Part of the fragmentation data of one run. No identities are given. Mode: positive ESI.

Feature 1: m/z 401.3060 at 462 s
[65.038, 141],[81.071, 238],[83.087, 115],[105.039, 183],[109.104, 215],[127.041, 148],[147.116, 109],[227.179, 135],[239.234, 711],[239.246, 301]
[240.234, 178],[283.189, 104],[283.263, 1000],[284.270, 186],[297.303, 161],[311.298, 195],[318.180, 244],[319.195, 470],[320.188, 194],[359.146, 205]
[361.166, 164],[366.288, 111]

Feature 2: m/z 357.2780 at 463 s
[95.081, 34],[95.090, 14],[96.088, 21],[97.108, 13],[121.102, 18],[123.118, 20],[161.133, 14],[165.048, 13],[225.168, 22],[232.834, 23]
[237.156, 14],[246.230, 13],[264.245, 53],[278.265, 16],[317.209, 1000],[318.213, 269],[319.190, 18],[319.217, 62],[319.231, 20],[338.284, 15]
[339.182, 14],[340.134, 13]

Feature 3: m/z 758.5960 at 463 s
[184.074, 1000],[184.112, 23],[185.077, 61]

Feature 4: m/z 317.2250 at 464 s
[81.068, 205],[101.025, 506],[136.930, 330],[147.029, 310],[182.125, 238],[182.228, 397],[219.176, 1000],[219.840, 272],[234.908, 774],[236.117, 238]
[260.153, 205],[273.220, 326],[277.057, 234],[277.236, 238],[278.259, 766],[278.277, 615],[279.140, 335],[279.269, 306],[281.195, 250],[282.311, 280]
[289.181, 289],[303.131, 318]

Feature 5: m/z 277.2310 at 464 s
[67.053, 214],[81.073, 252],[93.071, 468],[95.085, 680],[98.975, 310],[105.069, 224],[107.087, 650],[109.102, 183],[119.087, 483],[121.100, 455]
[133.100, 231],[135.117, 930],[137.094, 211],[147.114, 434],[149.134, 663],[161.135, 477],[177.911, 300],[195.932, 1000],[197.927, 464],[201.047, 510]
[221.150, 209],[261.223, 183]

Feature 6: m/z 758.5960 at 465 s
[184.074, 1000],[184.112, 21],[185.077, 63],[186.078, 11]

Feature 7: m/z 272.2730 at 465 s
[62.060, 899],[81.069, 144],[85.102, 116],[95.089, 186],[96.093, 85],[107.086, 101],[109.105, 124],[123.120, 161],[125.988, 127],[147.119, 98]
[171.108, 219],[172.121, 91],[203.178, 140],[211.104, 107],[211.204, 101],[227.156, 87],[235.171, 128],[240.232, 197],[254.247, 725],[255.233, 1000]
[255.252, 197],[256.244, 102]

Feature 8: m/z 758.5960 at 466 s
[184.074, 1000],[184.112, 24],[185.077, 62]

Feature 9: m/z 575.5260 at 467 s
[57.070, 330],[69.071, 228],[71.087, 187],[81.071, 526],[85.101, 204],[95.087, 967],[96.089, 308],[97.104, 606],[109.103, 468],[119.088, 197]
[121.100, 365],[123.119, 587],[135.117, 370],[137.129, 225],[149.131, 349],[214.165, 197],[239.237, 1000],[240.248, 231],[245.227, 192],[263.239, 748]
[264.241, 368],[319.270, 200]

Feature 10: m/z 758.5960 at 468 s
[184.074, 1000],[184.112, 23],[185.077, 57],[186.079, 11]

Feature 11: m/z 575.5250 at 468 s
[71.085, 146],[81.071, 613],[83.086, 295],[85.100, 198],[91.055, 194],[95.085, 782],[109.101, 566],[111.119, 180],[121.100, 170],[123.117, 591]
[133.088, 171],[137.133, 406],[149.131, 159],[161.131, 169],[163.149, 260],[175.147, 231],[239.240, 1000],[245.229, 316],[263.240, 661],[264.233, 184]
[341.173, 200],[478.321, 152]

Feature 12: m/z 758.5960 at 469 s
[184.074, 1000],[184.113, 23],[185.077, 65]

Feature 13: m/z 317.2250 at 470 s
[84.962, 243],[119.085, 272],[147.116, 388],[161.134, 408],[179.105, 451],[207.117, 311],[219.171, 786],[220.180, 364],[234.910, 1000],[235.097, 315]
[236.845, 318],[237.073, 349],[237.120, 461],[238.132, 250],[263.196, 252],[275.193, 340],[276.081, 315],[277.203, 252],[277.242, 585],[278.185, 272]
[279.094, 534],[301.265, 680]

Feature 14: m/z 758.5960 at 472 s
[184.074, 1000],[184.113, 24],[185.077, 62]

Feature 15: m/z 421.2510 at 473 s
[146.982, 291],[203.045, 125],[221.055, 149],[321.144, 1000],[322.147, 146]

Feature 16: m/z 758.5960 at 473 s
[184.074, 1000],[184.112, 26],[185.076, 59],[186.080, 12]

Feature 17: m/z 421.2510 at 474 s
[135.117, 29],[146.983, 319],[203.045, 85],[221.055, 144],[321.145, 1000],[322.148, 145],[323.151, 28],[341.176, 44]

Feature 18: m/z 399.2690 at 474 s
[83.085, 170],[98.985, 35],[101.097, 235],[111.044, 34],[125.001, 43],[143.012, 124],[199.073, 1000],[200.070, 61],[200.083, 63],[217.191, 33]
[243.101, 33],[283.264, 112],[284.266, 41],[296.293, 143],[299.162, 610],[300.168, 69],[319.192, 159],[320.207, 34],[357.143, 235],[357.159, 72]
[358.151, 173],[359.145, 52]

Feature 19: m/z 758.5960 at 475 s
[184.074, 1000],[184.112, 28],[185.077, 66]

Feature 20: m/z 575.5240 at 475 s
[67.054, 155],[69.071, 184],[71.088, 151],[81.069, 424],[83.084, 134],[85.100, 238],[95.087, 477],[109.102, 303],[121.100, 266],[123.116, 305]
[136.119, 130],[137.132, 308],[147.115, 125],[161.134, 191],[175.144, 123],[239.236, 1000],[245.219, 140],[263.239, 757],[313.274, 145],[319.264, 195]
[353.260, 608],[572.172, 147]

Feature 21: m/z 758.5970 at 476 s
[184.074, 1000],[184.113, 28],[185.077, 65]

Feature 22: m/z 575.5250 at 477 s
[67.053, 178],[81.070, 398],[83.086, 496],[85.102, 195],[93.072, 147],[95.084, 493],[97.102, 264],[107.088, 223],[109.103, 325],[123.118, 669]
[133.085, 226],[137.134, 257],[163.148, 142],[175.149, 122],[221.224, 135],[239.238, 910],[263.236, 730],[265.255, 128],[319.263, 241],[353.222, 138]
[353.265, 1000]

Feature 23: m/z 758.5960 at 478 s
[184.074, 1000],[184.113, 27],[185.077, 60]

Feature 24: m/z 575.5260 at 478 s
[57.069, 195],[71.086, 385],[81.070, 445],[83.087, 338],[85.102, 271],[95.084, 467],[97.102, 202],[107.084, 241],[109.102, 402],[111.116, 306]
[123.118, 483],[133.083, 222],[137.134, 193],[175.147, 219],[221.229, 181],[239.237, 799],[245.228, 189],[263.229, 497],[263.245, 635],[319.265, 244]
[341.048, 167],[353.269, 1000]

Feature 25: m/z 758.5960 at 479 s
[184.074, 1000],[184.113, 27],[185.077, 60]

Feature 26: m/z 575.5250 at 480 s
[67.056, 189],[81.071, 383],[83.086, 406],[85.100, 227],[89.059, 126],[95.086, 460],[97.100, 156],[109.099, 190],[121.100, 124],[123.117, 304]
[133.085, 149],[133.104, 114],[135.117, 135],[137.133, 205],[163.148, 160],[165.167, 104],[239.237, 756],[240.242, 141],[263.238, 714],[264.242, 104]
[341.051, 135],[353.264, 1000]

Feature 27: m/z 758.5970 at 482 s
[184.074, 1000],[184.113, 31],[185.077, 64]

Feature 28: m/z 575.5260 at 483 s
[67.060, 25],[69.071, 51],[81.070, 74],[83.086, 98],[95.087, 140],[107.085, 26],[109.101, 97],[121.101, 70],[123.117, 96],[135.115, 84]
[147.115, 28],[149.133, 29],[165.169, 31],[175.146, 44],[239.238, 187],[263.235, 171],[264.242, 49],[265.251, 26],[313.275, 43],[319.267, 57]
[353.266, 1000],[561.276, 46]

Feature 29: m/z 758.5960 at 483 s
[184.074, 1000],[184.113, 32],[185.077, 62],[186.078, 10]

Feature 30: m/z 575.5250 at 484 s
[71.086, 36],[81.070, 59],[83.085, 24],[95.086, 95],[97.101, 31],[109.102, 64],[121.103, 26],[123.118, 37],[133.088, 24],[137.132, 57]
[151.149, 31],[239.238, 133],[245.229, 31],[249.001, 39],[263.236, 70],[313.274, 24],[314.278, 29],[319.257, 25],[341.048, 41],[353.266, 1000]
[561.265, 24],[561.285, 28]

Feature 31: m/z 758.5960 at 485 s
[184.074, 1000],[184.113, 33],[185.077, 57]

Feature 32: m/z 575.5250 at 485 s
[71.085, 24],[81.070, 35],[85.101, 30],[95.087, 85],[109.102, 55],[111.118, 20],[121.102, 28],[123.118, 55],[133.087, 27],[137.130, 29]
[151.147, 24],[239.237, 92],[240.240, 24],[249.006, 37],[263.239, 73],[265.247, 28],[301.142, 128],[319.263, 28],[341.048, 29],[353.266, 1000]
[445.285, 20],[561.274, 32]

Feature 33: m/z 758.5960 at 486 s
[184.074, 1000],[184.113, 34],[185.076, 59]

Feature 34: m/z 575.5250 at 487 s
[69.069, 23],[71.085, 16],[81.070, 38],[83.086, 17],[85.100, 18],[95.086, 71],[97.099, 26],[109.102, 68],[123.116, 38],[175.147, 20]
[230.994, 34],[239.236, 63],[240.239, 23],[249.004, 39],[263.238, 67],[301.141, 55],[313.276, 34],[314.275, 26],[341.051, 35],[353.267, 1000]
[445.292, 19],[561.268, 40]

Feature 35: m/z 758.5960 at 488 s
[184.074, 1000],[184.113, 32],[185.077, 65]

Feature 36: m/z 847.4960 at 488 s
[846.505, 60],[847.466, 1000],[847.561, 13]

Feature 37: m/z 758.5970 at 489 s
[184.074, 1000],[184.113, 34],[185.077, 62]

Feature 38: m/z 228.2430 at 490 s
[58.066, 182],[74.059, 204],[79.057, 163],[88.065, 170],[88.077, 1000],[97.101, 520],[101.966, 529],[102.090, 608],[116.108, 257],[124.089, 258]
[128.067, 529],[130.124, 184],[144.141, 279],[158.063, 195],[171.097, 219],[171.117, 279],[172.171, 219],[176.115, 150],[213.161, 177],[219.996, 256]

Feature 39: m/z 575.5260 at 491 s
[71.087, 17],[81.070, 40],[83.086, 22],[89.059, 15],[95.086, 36],[97.103, 19],[109.101, 28],[123.118, 22],[133.085, 19],[137.131, 17]
[175.148, 13],[230.992, 31],[239.236, 85],[245.229, 13],[249.003, 27],[263.238, 41],[313.273, 37],[314.278, 23],[332.283, 20],[341.049, 36]
[353.266, 1000],[561.266, 28]

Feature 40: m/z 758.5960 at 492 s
[184.074, 1000],[184.113, 34],[185.077, 63]

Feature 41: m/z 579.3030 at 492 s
[89.059, 14],[133.085, 15],[149.025, 14],[230.995, 36],[249.004, 42],[339.285, 12],[341.055, 48],[353.267, 1000],[354.268, 208],[355.274, 35]
[561.269, 40]

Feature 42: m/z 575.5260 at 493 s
[81.071, 31],[83.087, 19],[85.098, 22],[95.088, 40],[97.100, 17],[109.102, 32],[111.115, 18],[121.102, 13],[123.116, 37],[161.133, 12]
[175.147, 11],[230.994, 32],[239.237, 72],[240.238, 20],[245.220, 12],[249.002, 17],[263.235, 48],[313.273, 39],[314.277, 27],[341.051, 34]
[353.266, 1000],[561.271, 42]

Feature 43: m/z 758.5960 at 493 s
[184.074, 1000],[184.113, 34],[185.077, 64]

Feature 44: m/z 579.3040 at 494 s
[89.060, 20],[133.088, 15],[212.982, 10],[223.133, 18],[230.992, 44],[249.004, 30],[341.050, 38],[353.267, 1000],[354.269, 222],[355.272, 24]
[481.309, 16],[539.272, 12],[561.274, 31],[562.269, 11],[563.384, 10]

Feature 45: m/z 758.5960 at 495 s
[184.074, 1000],[184.113, 33],[185.076, 65],[186.078, 10]

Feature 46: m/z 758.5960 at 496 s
[184.074, 1000],[184.113, 35],[185.077, 64]

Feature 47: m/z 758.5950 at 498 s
[184.074, 1000],[184.113, 34],[185.077, 66],[186.079, 10]

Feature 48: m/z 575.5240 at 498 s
[71.085, 301],[81.069, 294],[83.085, 291],[85.106, 133],[95.085, 726],[97.102, 249],[109.104, 438],[123.117, 262],[133.086, 113],[137.134, 153]
[149.134, 168],[161.132, 126],[163.148, 120],[175.154, 163],[239.237, 1000],[240.240, 174],[263.223, 134],[263.237, 458],[264.242, 161],[265.260, 137]
[353.258, 152],[353.271, 359]

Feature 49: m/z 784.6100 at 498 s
[184.074, 1000],[185.078, 75]

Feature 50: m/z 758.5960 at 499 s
[184.074, 1000],[184.113, 35],[185.077, 61],[186.078, 11]

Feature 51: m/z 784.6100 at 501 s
[184.074, 1000],[185.076, 70]

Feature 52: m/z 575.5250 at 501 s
[71.086, 193],[81.072, 249],[83.082, 133],[89.061, 145],[95.086, 414],[97.101, 252],[109.102, 559],[111.118, 165],[119.087, 123],[123.118, 514]
[133.086, 95],[135.116, 192],[137.132, 165],[151.146, 97],[163.148, 143],[239.237, 1000],[245.229, 108],[263.238, 762],[319.264, 114],[535.331, 92]

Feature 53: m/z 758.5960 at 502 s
[184.074, 1000],[184.113, 35],[185.077, 58]

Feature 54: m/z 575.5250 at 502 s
[69.067, 179],[81.070, 381],[83.086, 381],[85.102, 177],[95.085, 549],[97.101, 367],[109.103, 428],[123.119, 464],[133.086, 163],[135.123, 210]
[137.137, 249],[149.134, 173],[151.149, 164],[161.127, 181],[239.238, 1000],[245.222, 156],[263.237, 780],[264.238, 237],[313.276, 142],[319.266, 164]
[353.264, 123],[535.347, 130]

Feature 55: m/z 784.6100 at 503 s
[184.074, 1000],[185.078, 68],[186.076, 10]

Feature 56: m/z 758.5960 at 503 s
[184.074, 1000],[184.113, 37],[185.077, 62]

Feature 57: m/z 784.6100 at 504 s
[184.074, 1000],[185.077, 74],[186.077, 15]

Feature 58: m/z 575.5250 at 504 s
[69.067, 145],[81.069, 510],[83.086, 373],[85.101, 256],[95.086, 466],[97.103, 289],[109.101, 595],[121.104, 289],[123.117, 511],[133.086, 152]
[133.102, 180],[137.131, 272],[149.131, 164],[221.227, 169],[239.236, 892],[263.236, 1000],[264.247, 175],[265.248, 124],[319.263, 192]

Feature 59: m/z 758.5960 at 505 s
[184.074, 1000],[184.113, 38],[185.077, 67]

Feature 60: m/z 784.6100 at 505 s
[184.074, 1000],[185.077, 84],[186.078, 11]

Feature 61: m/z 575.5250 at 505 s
[57.069, 155],[67.055, 147],[71.086, 182],[81.071, 489],[83.086, 513],[93.069, 151],[95.087, 521],[97.099, 192],[109.101, 553],[110.103, 179]
[111.117, 156],[123.119, 532],[135.116, 212],[137.133, 221],[151.154, 157],[163.148, 193],[239.235, 1000],[240.240, 180],[245.222, 262],[263.236, 724]
[264.244, 201],[319.261, 226]

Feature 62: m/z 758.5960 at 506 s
[184.074, 1000],[184.113, 37],[185.077, 63],[186.079, 11]

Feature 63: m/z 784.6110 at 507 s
[184.074, 1000],[185.076, 61]

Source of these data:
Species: Camellia sinensis
Material: green tea
Dataset: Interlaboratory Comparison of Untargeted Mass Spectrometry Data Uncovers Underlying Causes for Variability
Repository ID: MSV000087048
